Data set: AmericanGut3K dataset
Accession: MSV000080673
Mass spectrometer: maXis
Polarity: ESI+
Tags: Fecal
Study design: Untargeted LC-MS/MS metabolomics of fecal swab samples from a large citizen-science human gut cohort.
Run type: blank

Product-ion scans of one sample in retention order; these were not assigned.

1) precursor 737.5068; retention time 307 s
(133.971, 107)
(175.100, 71)
(231.002, 120)
(276.035, 81)
(490.492, 114)
(545.392, 91)
(634.374, 88)
(672.275, 104)
(728.977, 81)
(737.499, 1000)

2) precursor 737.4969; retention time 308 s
(101.060, 61)
(145.014, 74)
(203.100, 81)
(423.812, 64)
(475.011, 86)
(477.009, 71)
(480.023, 88)
(589.686, 61)
(642.984, 71)
(737.498, 1000)

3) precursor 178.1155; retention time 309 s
(91.051, 433)
(103.036, 289)
(119.050, 1000)
(137.006, 189)
(141.970, 189)
(151.981, 322)

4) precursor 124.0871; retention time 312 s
(83.059, 94)
(124.086, 1000)

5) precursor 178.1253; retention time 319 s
(91.053, 163)
(98.994, 113)
(111.068, 121)
(119.048, 1000)
(149.011, 78)

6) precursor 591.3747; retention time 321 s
(209.091, 65)
(292.167, 46)
(345.135, 48)
(392.804, 57)
(487.129, 76)
(545.371, 63)
(549.189, 61)
(586.252, 67)
(589.389, 87)
(591.379, 1000)

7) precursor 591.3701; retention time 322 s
(117.089, 58)
(141.078, 67)
(223.007, 63)
(231.116, 60)
(300.032, 54)
(349.136, 76)
(355.082, 74)
(455.519, 60)
(521.117, 85)
(591.366, 1000)

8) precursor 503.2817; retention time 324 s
(115.053, 70)
(158.003, 67)
(162.078, 101)
(370.065, 74)
(401.174, 121)
(420.138, 77)
(457.284, 94)
(461.049, 101)
(491.857, 124)
(503.280, 1000)

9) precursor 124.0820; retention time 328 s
(123.080, 50)
(123.091, 50)
(124.039, 265)
(124.087, 1000)

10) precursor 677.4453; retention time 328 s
(115.076, 80)
(273.046, 70)
(319.197, 83)
(348.008, 80)
(352.125, 76)
(436.999, 80)
(437.200, 61)
(445.268, 86)
(551.845, 86)
(677.445, 1000)

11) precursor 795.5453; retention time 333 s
(175.131, 101)
(203.030, 73)
(234.179, 61)
(305.845, 61)
(365.195, 56)
(454.230, 68)
(597.090, 77)
(669.984, 56)
(748.076, 66)
(795.540, 1000)

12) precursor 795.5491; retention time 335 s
(145.005, 86)
(239.147, 80)
(329.221, 94)
(426.143, 105)
(464.019, 80)
(501.295, 86)
(524.820, 89)
(633.000, 86)
(773.048, 78)
(795.549, 1000)
